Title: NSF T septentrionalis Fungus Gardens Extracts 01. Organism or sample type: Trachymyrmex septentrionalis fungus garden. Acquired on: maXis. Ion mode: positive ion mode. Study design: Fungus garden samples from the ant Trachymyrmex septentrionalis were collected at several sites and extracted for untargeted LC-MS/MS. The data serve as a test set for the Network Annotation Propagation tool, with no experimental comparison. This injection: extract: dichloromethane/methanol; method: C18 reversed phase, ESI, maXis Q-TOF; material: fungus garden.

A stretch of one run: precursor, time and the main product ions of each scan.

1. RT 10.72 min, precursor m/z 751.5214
ions = [(183.144,5),(219.177,5),(234.218,6),(241.195,5),(305.096,6),(309.213,5),(327.073,7),(405.344,6),(407.366,5),(411.375,7),(421.350,15),(423.360,68),(424.366,19),(437.338,25),(438.356,7),(439.201,8),(453.219,8),(495.312,6),(565.342,33),(566.355,23),(567.362,5),(572.537,7),(573.545,5),(576.768,5),(579.357,20),(580.385,8),(632.427,6),(691.484,100),(692.482,62),(693.492,22),(713.464,5),(731.589,5),(747.529,7),(748.503,5),(748.561,6),(749.561,42)]

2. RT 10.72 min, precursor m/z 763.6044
ions = [(184.076,7),(195.137,6),(211.145,7),(223.066,7),(225.048,6),(247.206,6),(261.176,10),(281.143,6),(283.262,16),(309.280,13),(311.300,7),(316.073,6),(337.227,6),(387.315,7),(405.361,10),(411.354,7),(423.361,48),(425.388,8),(437.350,10),(452.314,7),(459.334,6),(505.297,8),(566.354,6),(579.358,10),(599.500,19),(621.484,9),(681.583,8),(691.493,6),(705.507,10),(719.465,11),(720.518,7),(759.574,12),(760.579,16),(761.539,24),(761.588,20),(763.603,100)]

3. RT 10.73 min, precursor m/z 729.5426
ions = [(184.116,1),(217.163,1),(217.196,2),(230.202,1),(233.158,2),(243.210,1),(247.177,1),(267.211,3),(284.291,1),(301.218,1),(305.167,1),(307.187,5),(309.207,1),(397.341,2),(405.358,1),(406.358,1),(407.365,2),(408.328,1),(408.370,1),(421.346,2),(423.361,5),(424.363,2),(425.369,2),(427.246,1),(437.344,3),(438.349,3),(439.352,3),(440.356,2),(441.334,1),(453.330,1),(459.321,18),(460.333,2),(461.320,1),(470.337,2),(727.495,4),(729.540,100)]

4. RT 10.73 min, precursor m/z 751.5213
ions = [(233.154,5),(303.040,4),(308.190,5),(308.306,4),(327.086,8),(405.347,12),(407.373,7),(421.348,5),(422.340,7),(423.360,28),(437.349,6),(439.202,12),(439.350,9),(440.222,6),(451.334,4),(453.219,16),(453.346,6),(464.353,4),(501.390,6),(565.343,46),(566.348,17),(567.354,6),(579.359,16),(580.360,7),(691.487,100),(692.485,33),(693.494,11),(694.517,7),(747.558,5),(748.558,9),(749.560,28),(749.667,7)]

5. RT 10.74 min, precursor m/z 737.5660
ions = [(217.165,11),(247.249,10),(251.134,15),(257.238,12),(275.132,11),(279.136,10),(294.214,11),(295.230,17),(306.278,10),(308.287,9),(320.273,10),(329.244,12),(391.259,100),(392.260,30),(392.362,9),(394.358,11),(407.364,11),(409.276,27),(410.268,10),(412.359,18),(423.358,34),(439.355,12),(465.318,12),(469.333,11),(489.386,14),(521.386,35),(522.410,10),(570.360,9),(599.510,69),(651.551,14),(652.529,10),(733.582,10),(734.551,14),(734.589,11),(735.590,31),(737.567,67)]

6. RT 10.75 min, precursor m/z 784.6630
ions = [(184.070,38),(191.175,12),(192.181,11),(195.002,6),(217.194,9),(235.095,10),(293.222,7),(309.280,100),(310.285,13),(338.328,10),(349.147,8),(367.154,7),(394.216,12),(403.321,10),(405.355,11),(407.362,13),(409.296,14),(412.358,12),(415.176,6),(421.343,16),(424.360,12),(432.294,7),(453.335,8),(457.211,13),(496.396,6),(563.228,29),(569.323,7),(619.280,27),(620.306,12),(635.474,8),(637.577,14),(646.477,9),(662.499,8),(711.274,7),(723.525,11),(749.506,6)]

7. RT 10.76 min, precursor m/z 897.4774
ions = [(205.125,8),(267.131,10),(397.177,6),(415.192,14),(416.170,16),(419.507,4),(421.336,5),(457.201,10),(527.297,6),(563.231,100),(564.225,37),(565.231,6),(619.291,53),(620.296,16),(675.355,32),(676.344,13),(676.378,9),(677.359,7),(711.276,13),(713.268,5),(714.272,6),(731.427,17),(732.430,4),(767.320,8),(823.393,7),(824.396,6)]

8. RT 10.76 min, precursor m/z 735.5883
ions = [(175.016,17),(206.133,12),(252.132,18),(259.172,15),(279.129,23),(289.184,20),(297.148,20),(311.203,17),(326.239,19),(363.256,17),(379.374,17),(381.271,19),(391.259,100),(392.261,57),(393.254,16),(409.271,27),(421.332,17),(423.361,42),(465.320,17),(512.341,14),(521.390,42),(522.392,28),(540.394,11),(586.433,14),(599.511,13),(623.455,24),(623.511,15),(652.521,13),(665.624,17),(677.455,12),(703.500,13),(732.422,31),(732.556,13),(733.498,12),(733.559,14),(735.584,54)]

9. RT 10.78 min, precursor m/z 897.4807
ions = [(219.112,11),(259.152,13),(293.100,8),(353.167,8),(359.025,6),(374.093,14),(398.164,10),(409.274,9),(416.181,6),(471.239,16),(513.244,7),(563.227,100),(563.324,6),(564.182,11),(564.229,38),(596.929,8),(619.292,51),(620.304,41),(622.290,6),(675.349,72),(676.355,23),(677.367,10),(678.344,6),(682.132,4),(711.293,5),(712.276,6),(731.412,14),(732.412,24),(767.330,15),(824.407,8),(895.113,10)]

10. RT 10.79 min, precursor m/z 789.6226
ions = [(184.077,3),(189.194,2),(221.221,2),(231.177,3),(302.179,2),(309.282,2),(310.283,6),(311.100,2),(311.277,3),(312.309,3),(355.073,4),(363.179,2),(364.245,2),(397.167,2),(415.168,2),(421.215,2),(429.349,3),(463.344,2),(520.341,2),(528.361,2),(549.005,2),(564.232,7),(575.508,5),(578.505,2),(603.431,3),(618.416,2),(623.034,2),(647.427,3),(691.500,2),(708.563,2),(724.730,2),(738.625,2),(771.589,3),(773.515,3),(787.509,4),(789.621,100)]

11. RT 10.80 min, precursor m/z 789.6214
ions = [(165.068,2),(185.071,3),(189.162,2),(200.155,2),(234.194,2),(235.247,2),(236.097,2),(257.219,3),(283.256,2),(309.279,17),(310.283,13),(319.057,2),(329.188,2),(337.159,2),(337.284,2),(376.171,2),(407.350,2),(427.358,2),(437.342,2),(458.387,2),(459.332,2),(467.366,2),(517.388,3),(523.478,2),(529.860,2),(534.972,4),(552.974,2),(563.220,2),(564.231,4),(575.516,4),(576.518,2),(625.362,2),(773.549,2),(787.482,3),(787.596,3),(789.621,100)]

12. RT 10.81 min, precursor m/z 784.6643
ions = [(184.072,5),(309.278,100),(310.283,22),(563.239,5)]

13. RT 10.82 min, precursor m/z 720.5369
ions = [(203.186,21),(231.172,22),(259.244,22),(265.258,39),(270.203,26),(279.098,35),(280.191,21),(299.347,30),(308.228,27),(309.223,28),(320.147,28),(341.150,22),(392.280,21),(395.256,21),(407.372,51),(423.363,54),(424.365,43),(437.328,33),(452.302,81),(468.322,27),(548.399,30),(550.412,25),(559.479,28),(564.429,45),(577.516,48),(579.357,87),(608.417,100),(609.420,55),(660.527,26),(703.475,58),(704.489,40),(705.492,95),(706.490,67),(706.549,21),(717.502,53),(718.543,22)]

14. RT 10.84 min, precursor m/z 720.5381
ions = [(233.156,8),(245.151,7),(279.201,8),(309.175,8),(316.219,10),(324.144,6),(372.245,8),(392.276,14),(407.366,13),(411.361,8),(421.337,6),(423.362,25),(424.368,10),(436.269,14),(437.344,18),(452.294,15),(453.216,7),(496.292,22),(497.294,6),(548.390,19),(564.458,6),(565.337,6),(577.522,19),(578.523,10),(579.359,25),(580.359,9),(593.378,8),(608.421,44),(609.418,24),(610.406,7),(703.496,10),(705.494,32),(706.515,12),(717.541,9),(717.590,7),(720.538,100)]

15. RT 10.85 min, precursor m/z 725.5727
ions = [(188.157,12),(191.177,22),(199.151,13),(217.158,14),(231.131,13),(233.153,24),(255.178,13),(305.167,12),(327.076,15),(407.365,16),(411.358,15),(411.386,12),(422.316,14),(423.364,66),(424.375,26),(436.325,13),(437.340,91),(438.342,15),(439.363,24),(451.325,14),(453.210,14),(467.304,42),(549.396,12),(579.357,44),(580.364,35),(585.448,14),(609.413,13),(610.411,23),(704.510,13),(705.502,100),(706.502,74),(707.502,28),(721.562,16),(722.533,44),(722.713,19),(723.560,22)]

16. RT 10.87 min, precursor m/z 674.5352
ions = [(177.087,5),(178.047,5),(189.165,6),(191.178,11),(217.156,10),(219.178,5),(219.205,6),(231.175,5),(231.215,7),(245.224,8),(254.203,6),(256.219,6),(257.224,5),(267.115,5),(269.222,5),(280.266,7),(297.256,8),(298.261,6),(299.233,6),(309.271,5),(311.280,5),(313.248,6),(313.293,6),(334.265,9),(341.173,7),(405.354,100),(406.358,26),(407.349,9),(423.361,46),(424.363,18),(446.303,6),(633.979,6),(635.464,8),(671.442,6),(672.554,5),(672.692,5)]

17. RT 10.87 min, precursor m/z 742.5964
ions = [(178.172,11),(191.144,11),(201.170,11),(217.203,14),(231.201,10),(259.188,13),(267.200,13),(273.223,100),(274.225,11),(275.195,13),(289.151,11),(289.214,31),(299.231,10),(311.301,13),(315.230,38),(316.231,10),(325.222,10),(343.233,36),(405.349,11),(411.359,24),(417.309,13),(423.355,34),(424.373,25),(425.337,17),(425.367,17),(435.320,15),(437.340,19),(445.161,11),(451.319,21),(453.350,11),(599.506,58),(600.496,38),(601.513,17),(660.517,11),(689.553,12),(739.615,11)]

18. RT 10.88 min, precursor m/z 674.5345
ions = [(191.181,16),(199.147,5),(203.128,13),(219.172,8),(227.185,5),(231.210,5),(253.144,8),(255.210,7),(269.228,6),(285.221,4),(313.252,6),(321.265,5),(405.352,100),(405.657,4),(406.357,22),(407.356,6),(423.359,36),(424.365,13),(607.483,7),(672.463,8)]

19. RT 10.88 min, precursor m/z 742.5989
ions = [(165.121,14),(176.075,17),(177.162,24),(187.146,23),(189.174,16),(199.146,15),(201.162,14),(209.118,15),(215.142,15),(217.127,14),(219.175,21),(220.151,14),(221.115,18),(233.154,23),(254.166,14),(273.221,100),(274.220,23),(281.052,15),(289.213,47),(293.211,17),(301.214,23),(315.232,42),(323.269,19),(325.231,26),(343.227,59),(355.357,15),(367.330,16),(393.272,15),(406.360,16),(423.363,42),(437.347,31),(465.334,15),(599.500,79),(600.504,51),(661.436,18),(690.567,16)]

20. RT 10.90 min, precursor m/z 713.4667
ions = [(179.134,5),(197.141,4),(205.193,4),(209.154,3),(217.194,5),(243.216,4),(267.214,5),(283.165,4),(283.263,31),(290.236,5),(309.279,8),(310.280,6),(360.189,4),(405.349,6),(406.318,4),(406.358,6),(407.328,5),(409.375,5),(421.347,4),(423.360,16),(424.366,6),(437.356,7),(438.340,12),(439.369,12),(440.369,9),(453.218,5),(453.353,7),(454.225,5),(455.225,4),(455.349,5),(483.450,4),(566.357,6),(567.348,11),(693.496,18),(711.536,12),(713.462,100)]

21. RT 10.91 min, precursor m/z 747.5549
ions = [(423.362,5),(445.342,5),(565.348,7),(691.487,12),(709.380,100),(710.390,26),(711.374,8),(745.532,11),(747.556,10)]

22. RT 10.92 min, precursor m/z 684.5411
ions = [(184.106,5),(193.046,5),(193.182,5),(195.067,11),(203.192,8),(207.095,8),(211.058,5),(221.045,21),(227.179,4),(230.190,5),(239.055,100),(242.077,5),(253.115,4),(260.236,5),(275.278,7),(313.121,6),(313.280,5),(317.231,4),(357.063,6),(408.303,6),(408.350,4),(424.188,5),(431.111,5),(450.180,4),(451.181,5),(509.831,5),(586.478,4),(608.397,4),(647.489,4),(663.369,5),(663.510,6),(664.623,6),(681.494,5),(682.510,5),(682.626,5)]

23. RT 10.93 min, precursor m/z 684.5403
ions = [(193.049,20),(195.064,9),(196.145,5),(205.193,5),(211.092,7),(217.105,7),(221.047,55),(227.124,5),(229.068,5),(239.055,100),(240.062,13),(247.099,5),(249.114,14),(253.135,6),(257.064,18),(277.101,6),(283.249,5),(295.113,20),(295.195,8),(296.113,6),(313.126,10),(323.194,5),(337.253,7),(386.308,5),(391.291,5),(405.379,5),(407.369,5),(409.380,5),(426.361,6),(451.357,5),(521.464,5),(576.431,5),(650.475,9),(681.504,10),(681.549,8),(684.532,6)]

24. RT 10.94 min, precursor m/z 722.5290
ions = [(177.165,5),(189.164,5),(203.181,7),(324.137,6),(327.076,9),(346.283,5),(375.274,4),(403.307,4),(421.347,6),(423.357,17),(437.339,10),(438.349,5),(439.351,6),(446.309,4),(449.304,7),(450.483,4),(453.218,12),(467.311,5),(496.288,16),(548.397,5),(565.355,5),(577.338,5),(579.361,69),(580.360,29),(581.365,5),(608.411,10),(608.435,12),(609.418,6),(621.483,5),(703.483,13),(705.500,100),(706.504,45),(707.512,15),(719.471,5),(719.579,18),(720.546,35)]

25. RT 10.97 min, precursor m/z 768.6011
ions = [(217.164,13),(242.050,12),(250.140,23),(251.144,12),(265.077,15),(274.147,19),(278.141,72),(279.148,18),(285.222,12),(304.120,42),(309.158,13),(322.127,100),(323.132,31),(352.218,18),(353.160,12),(368.210,16),(396.200,13),(396.272,15),(409.388,13),(423.363,58),(424.268,42),(424.366,28),(442.274,14),(453.215,15),(463.298,14),(480.332,23),(483.061,12),(488.279,13),(579.365,24),(620.577,12),(705.495,13),(706.528,26),(707.509,17),(764.558,23),(765.532,21),(765.593,22)]

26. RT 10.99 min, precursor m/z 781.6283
ions = [(184.071,43),(187.146,8),(218.147,8),(219.213,15),(244.130,23),(246.151,27),(246.232,9),(284.254,9),(290.139,61),(291.142,13),(299.061,9),(303.225,8),(309.144,11),(309.277,40),(310.275,14),(316.121,16),(317.119,33),(318.136,36),(334.128,12),(335.153,8),(336.141,100),(337.141,8),(338.153,18),(349.259,8),(354.154,10),(355.059,9),(392.206,8),(407.371,8),(423.361,13),(433.336,8),(437.348,10),(707.508,9),(745.405,9),(777.575,10),(778.545,8),(779.578,27)]

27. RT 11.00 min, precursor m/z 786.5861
ions = [(203.140,4),(203.183,7),(219.206,4),(221.153,4),(233.080,3),(233.159,4),(241.077,3),(244.214,3),(247.145,3),(281.103,4),(283.198,3),(307.202,4),(307.227,3),(309.280,19),(310.283,8),(319.070,3),(323.105,3),(367.209,5),(369.259,3),(410.400,3),(421.338,6),(423.365,4),(424.373,7),(425.368,3),(461.246,3),(519.298,3),(575.520,3),(576.501,4),(619.465,3),(675.466,5),(783.512,5),(783.576,6),(783.640,5),(783.712,4),(784.565,11),(786.584,100)]

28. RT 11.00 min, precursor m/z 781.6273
ions = [(184.073,57),(187.081,11),(191.185,12),(217.121,10),(223.064,13),(233.152,24),(244.134,57),(246.149,100),(249.176,11),(253.222,10),(258.227,14),(290.136,80),(292.149,20),(297.096,21),(309.282,36),(311.290,18),(315.196,13),(316.126,13),(318.134,43),(318.177,10),(334.129,21),(336.142,97),(337.148,24),(338.148,17),(349.214,11),(354.152,20),(357.064,10),(370.248,12),(423.363,19),(431.315,11),(618.414,10),(674.451,12),(777.609,13),(778.555,26),(778.619,15),(779.568,32)]

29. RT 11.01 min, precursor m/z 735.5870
ions = [(173.132,9),(189.176,7),(247.134,8),(251.144,8),(273.142,7),(273.220,8),(309.202,10),(363.272,9),(391.258,78),(392.262,30),(407.366,12),(409.266,42),(409.377,10),(423.365,73),(424.372,14),(425.273,7),(437.336,28),(439.362,22),(440.353,8),(461.330,8),(466.339,9),(475.311,12),(521.393,34),(522.405,9),(539.411,14),(599.497,9),(623.468,13),(651.520,15),(652.533,18),(697.485,8),(731.559,16),(732.566,22),(732.631,7),(733.437,7),(733.573,100),(735.589,71)]

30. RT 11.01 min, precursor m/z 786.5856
ions = [(184.071,4),(191.107,3),(201.172,3),(215.139,3),(233.149,4),(244.135,6),(246.155,6),(248.157,3),(271.208,5),(281.104,6),(289.172,3),(297.095,4),(309.279,18),(310.281,5),(318.137,3),(319.072,3),(356.073,3),(369.287,3),(379.178,3),(392.209,3),(407.375,4),(412.219,3),(423.329,3),(434.321,3),(451.328,4),(477.334,3),(575.408,3),(672.461,5),(674.449,10),(675.511,4),(676.475,3),(767.533,3),(769.484,3),(784.126,5),(784.570,14),(786.589,100)]

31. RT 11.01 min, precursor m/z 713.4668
ions = [(187.147,5),(197.131,7),(235.215,5),(239.050,6),(259.213,7),(283.243,10),(294.248,6),(299.194,5),(310.258,8),(315.198,5),(325.175,5),(401.298,5),(405.347,8),(407.361,5),(409.320,6),(413.293,5),(421.345,6),(422.348,8),(423.357,15),(424.362,11),(425.362,6),(437.341,10),(439.353,8),(440.356,17),(453.334,25),(453.370,5),(454.211,5),(454.338,15),(482.317,5),(566.346,6),(573.497,5),(598.347,5),(627.350,5),(692.606,7),(711.436,6),(713.467,100)]

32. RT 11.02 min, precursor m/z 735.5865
ions = [(187.146,9),(203.180,10),(249.142,11),(257.224,14),(263.045,14),(279.130,23),(297.140,10),(297.164,19),(309.278,13),(311.222,13),(363.269,11),(391.260,91),(392.260,52),(406.345,11),(407.368,12),(409.271,47),(411.355,10),(421.342,10),(423.360,57),(428.292,11),(437.347,28),(438.340,15),(439.362,9),(475.323,10),(493.392,12),(494.404,16),(521.395,63),(522.396,13),(539.401,16),(652.537,12),(697.488,10),(731.565,10),(732.559,48),(733.507,17),(733.571,100),(735.583,79)]

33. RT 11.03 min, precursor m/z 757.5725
ions = [(177.169,4),(182.992,3),(191.176,8),(204.186,6),(227.175,5),(233.154,7),(243.224,4),(249.148,7),(257.185,5),(290.252,5),(327.223,4),(333.214,4),(352.248,4),(363.305,3),(383.179,5),(404.263,4),(405.357,5),(406.380,4),(407.376,4),(409.319,6),(423.364,12),(424.365,4),(432.255,4),(441.373,12),(442.377,6),(467.352,4),(485.361,3),(604.458,3),(637.485,4),(645.450,12),(700.468,5),(701.480,4),(712.380,4),(754.551,5),(755.558,12),(757.569,100)]

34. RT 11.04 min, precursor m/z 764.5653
ions = [(173.080,14),(200.152,15),(201.034,18),(201.129,12),(229.200,14),(233.166,16),(249.193,14),(255.159,12),(259.246,12),(261.106,12),(262.049,12),(267.214,14),(305.092,20),(311.290,13),(317.250,16),(322.140,15),(339.272,12),(383.159,14),(402.984,13),(407.364,18),(423.361,22),(439.360,12),(441.348,12),(453.218,15),(457.167,14),(488.295,13),(579.362,95),(580.366,41),(691.486,13),(705.497,100),(706.504,72),(707.496,15),(720.470,16),(736.521,13),(761.613,34),(764.576,19)]

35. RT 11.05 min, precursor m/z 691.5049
ions = [(191.180,6),(241.067,5),(268.168,5),(269.224,10),(327.076,7),(382.251,5),(406.350,5),(453.216,12),(465.242,5),(565.338,9),(577.371,29),(578.374,15),(579.401,8),(580.394,4),(649.483,7),(689.496,100),(691.513,88)]

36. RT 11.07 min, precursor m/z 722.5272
ions = [(187.154,9),(255.206,4),(327.076,7),(328.089,5),(367.267,4),(423.362,21),(424.363,6),(437.341,7),(438.390,4),(453.220,39),(454.225,5),(579.358,76),(579.536,6),(580.362,20),(581.370,6),(691.462,5),(703.496,4),(705.498,100),(706.506,60),(707.501,13),(708.497,5),(719.525,4),(719.557,5),(720.522,5),(722.522,6)]

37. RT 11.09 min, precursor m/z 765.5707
ions = [(209.088,19),(237.143,14),(259.167,17),(279.083,15),(305.091,48),(309.206,15),(326.168,14),(337.210,20),(383.139,14),(405.362,14),(407.375,20),(409.403,17),(423.344,16),(423.373,26),(424.267,18),(424.362,16),(435.358,15),(439.369,17),(453.223,18),(454.228,15),(467.230,19),(511.384,17),(526.405,14),(579.358,100),(580.370,42),(581.366,26),(604.918,16),(615.461,14),(705.435,14),(705.503,81),(706.501,87),(733.566,18),(762.588,15),(763.538,36),(763.586,27),(765.573,80)]

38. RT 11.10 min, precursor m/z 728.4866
ions = [(173.134,4),(199.154,5),(204.187,4),(209.190,23),(210.189,6),(231.137,6),(238.228,5),(255.250,4),(258.201,5),(287.229,4),(307.204,4),(308.211,3),(311.221,4),(355.076,4),(367.197,5),(398.346,5),(417.377,9),(421.345,9),(423.381,4),(430.218,5),(435.389,4),(437.344,11),(440.365,5),(445.394,5),(445.423,5),(447.402,3),(453.227,4),(455.364,3),(529.407,4),(689.594,4),(690.611,4),(707.498,4),(713.575,4),(725.462,10),(726.562,6),(728.482,100)]

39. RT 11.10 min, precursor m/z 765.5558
ions = [(175.015,11),(209.123,12),(217.104,9),(238.068,9),(327.075,12),(336.216,21),(337.209,39),(350.188,14),(350.216,10),(353.241,10),(368.215,12),(383.140,14),(384.144,17),(396.287,9),(409.365,12),(423.366,31),(424.266,17),(425.278,13),(439.358,13),(442.271,10),(453.221,11),(515.390,9),(579.356,36),(579.398,14),(580.360,20),(581.369,10),(697.442,9),(705.499,100),(706.502,35),(727.478,14),(728.492,10),(747.551,10),(761.526,9),(763.575,64),(763.770,9),(765.562,56)]

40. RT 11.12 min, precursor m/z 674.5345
ions = [(177.165,6),(189.163,8),(191.180,6),(201.166,11),(203.179,15),(204.130,4),(213.167,8),(215.180,5),(217.159,38),(217.195,12),(218.161,8),(218.197,5),(219.176,7),(231.210,4),(241.195,5),(255.210,10),(267.123,14),(267.216,5),(269.228,8),(270.228,4),(285.226,7),(297.257,4),(309.260,15),(313.257,5),(327.268,12),(328.274,6),(337.289,4),(405.351,100),(406.356,34),(407.358,6),(423.363,66),(424.366,19),(607.469,7),(639.432,6),(647.470,5)]
